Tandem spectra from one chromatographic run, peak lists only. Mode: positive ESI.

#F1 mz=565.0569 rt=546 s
ions = [(120.0444,0.107),(132.0557,0.056),(168.0114,0.445),(283.0314,1.000)]

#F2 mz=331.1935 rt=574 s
ions = [(113.0345,0.241),(171.0803,0.032),(203.1065,0.469),(203.1417,0.045),(215.1067,0.035),(219.1744,1.000),(227.1434,0.033),(285.1839,0.034),(295.2259,0.034),(331.1894,0.392)]

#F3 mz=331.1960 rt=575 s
ions = [(113.0345,0.286),(203.1065,0.249),(203.1432,0.040),(219.1744,1.000)]

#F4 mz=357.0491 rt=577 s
ions = [(91.0574,1.000),(93.0366,0.039),(298.0304,0.061),(316.0420,0.031),(324.9865,0.118),(342.9974,0.284)]

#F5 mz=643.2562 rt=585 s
ions = [(86.0966,0.054),(195.0624,0.255),(200.0408,0.037),(229.0687,0.039),(257.7084,0.031),(281.0988,0.455),(299.1099,0.079),(339.8127,0.033),(367.1354,0.271),(385.1486,0.159),(453.1728,0.137),(471.1845,0.051),(509.0302,0.039),(643.2575,1.000)]

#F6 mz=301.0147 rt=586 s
ions = [(185.0821,0.108),(186.0900,0.292),(204.0323,0.090),(221.0590,1.000)]

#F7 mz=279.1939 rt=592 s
ions = [(81.0699,0.717),(93.0699,0.396),(95.0855,0.845),(99.0804,0.399),(107.0856,0.392),(109.1010,0.456),(121.1014,0.246),(123.1168,0.356),(149.0233,0.245),(159.1172,0.238),(221.1173,0.396),(223.0971,0.285),(261.1843,0.247),(279.1931,1.000)]

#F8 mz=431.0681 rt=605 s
ions = [(91.0574,0.896),(114.0734,0.031),(133.0648,0.107),(326.9642,0.031),(344.9767,1.000),(415.0367,0.202)]

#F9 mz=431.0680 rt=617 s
ions = [(91.0573,0.854),(133.0647,0.764),(326.9643,0.042),(344.9765,1.000),(415.0366,0.198)]

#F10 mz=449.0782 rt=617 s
ions = [(91.0574,0.747),(114.0732,0.034),(133.0647,0.263),(134.0679,0.144),(223.0639,0.208),(225.0431,0.283),(227.0220,0.044),(326.9648,0.036),(344.9767,1.000),(359.0288,0.165),(415.0366,0.369),(433.0447,0.047)]

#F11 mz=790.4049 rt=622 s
ions = [(83.0492,0.047),(175.0154,0.191),(231.0776,0.042),(275.0680,0.084),(331.1301,1.000),(387.1931,0.981)]

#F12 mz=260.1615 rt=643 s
ions = [(203.0916,0.155),(204.0995,1.000),(260.1604,0.167)]

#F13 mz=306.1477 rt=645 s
ions = [(183.1742,0.172),(222.0913,0.019),(260.1432,0.025),(272.1061,0.016),(273.1143,0.039),(288.1376,0.500),(306.1481,1.000)]

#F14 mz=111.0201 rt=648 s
ions = [(87.0041,0.031),(88.0042,1.000),(97.0095,0.572)]

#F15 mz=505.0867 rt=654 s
ions = [(91.0573,0.441),(149.0448,0.119),(167.0554,0.343),(400.9840,0.106),(402.9638,0.164),(418.9951,1.000),(489.0553,0.034)]

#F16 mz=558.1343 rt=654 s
ions = [(89.0597,0.034),(91.0573,0.348),(149.0448,0.084),(167.0554,0.260),(400.9842,0.117),(402.9641,0.069),(418.9952,1.000),(489.0552,0.267)]

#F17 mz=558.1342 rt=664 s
ions = [(91.0573,0.466),(149.0448,0.083),(167.0554,0.233),(223.0637,0.301),(225.0430,0.268),(285.0091,0.140),(299.0609,0.162),(344.9763,0.182),(357.0494,0.072),(359.0283,0.262),(400.9834,0.122),(415.0370,0.143),(418.9951,1.000),(489.0555,0.289)]

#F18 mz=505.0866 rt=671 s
ions = [(91.0573,0.440),(149.0448,0.127),(167.0553,0.355),(400.9839,0.116),(402.9637,0.161),(418.9950,1.000),(489.0548,0.043)]

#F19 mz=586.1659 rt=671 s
ions = [(91.0573,0.325),(149.0447,0.046),(167.0553,0.167),(223.0640,0.101),(344.9768,0.103),(400.9866,0.074),(415.0364,0.125),(418.9951,1.000),(489.0550,0.418),(505.0859,0.068)]

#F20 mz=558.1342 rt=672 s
ions = [(91.0573,0.409),(149.0449,0.073),(167.0554,0.233),(223.0635,0.202),(225.0429,0.138),(285.0092,0.171),(344.9764,0.146),(357.0493,0.066),(359.0282,0.190),(400.9838,0.104),(402.9640,0.068),(415.0367,0.116),(418.9950,1.000),(489.0551,0.339)]

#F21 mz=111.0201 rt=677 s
ions = [(87.0040,0.044),(88.0042,1.000),(97.0095,0.526),(106.0148,0.032)]

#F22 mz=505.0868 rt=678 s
ions = [(91.0573,0.437),(108.0443,0.090),(149.0449,0.112),(156.0113,0.427),(158.0069,0.050),(163.1119,0.046),(167.0554,0.352),(203.1432,0.033),(219.1744,0.374),(287.0171,0.416),(400.9841,0.102),(402.9641,0.178),(418.9951,1.000),(489.0554,0.033)]

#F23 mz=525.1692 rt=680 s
ions = [(203.1429,0.096),(219.1744,0.906),(307.0019,1.000),(371.0238,0.066),(525.1694,0.441)]

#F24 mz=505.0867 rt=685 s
ions = [(91.0573,0.379),(149.0449,0.098),(156.0114,0.031),(167.0554,0.344),(179.1066,0.059),(400.9845,0.101),(402.9644,0.138),(418.9951,1.000),(487.3064,0.031),(489.0549,0.042)]

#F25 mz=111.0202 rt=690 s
ions = [(87.0042,0.040),(88.0043,1.000),(97.0096,0.529)]

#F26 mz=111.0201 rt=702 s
ions = [(87.0040,0.037),(88.0043,1.000),(97.0095,0.560)]

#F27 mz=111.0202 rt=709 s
ions = [(87.0040,0.037),(88.0043,1.000),(97.0095,0.571)]

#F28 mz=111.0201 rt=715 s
ions = [(87.0041,0.039),(88.0043,1.000),(97.0095,0.530)]

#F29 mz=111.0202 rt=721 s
ions = [(87.0041,0.031),(88.0043,1.000),(97.0096,0.571)]

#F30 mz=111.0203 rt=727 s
ions = [(87.0041,0.033),(88.0043,1.000),(97.0096,0.570)]
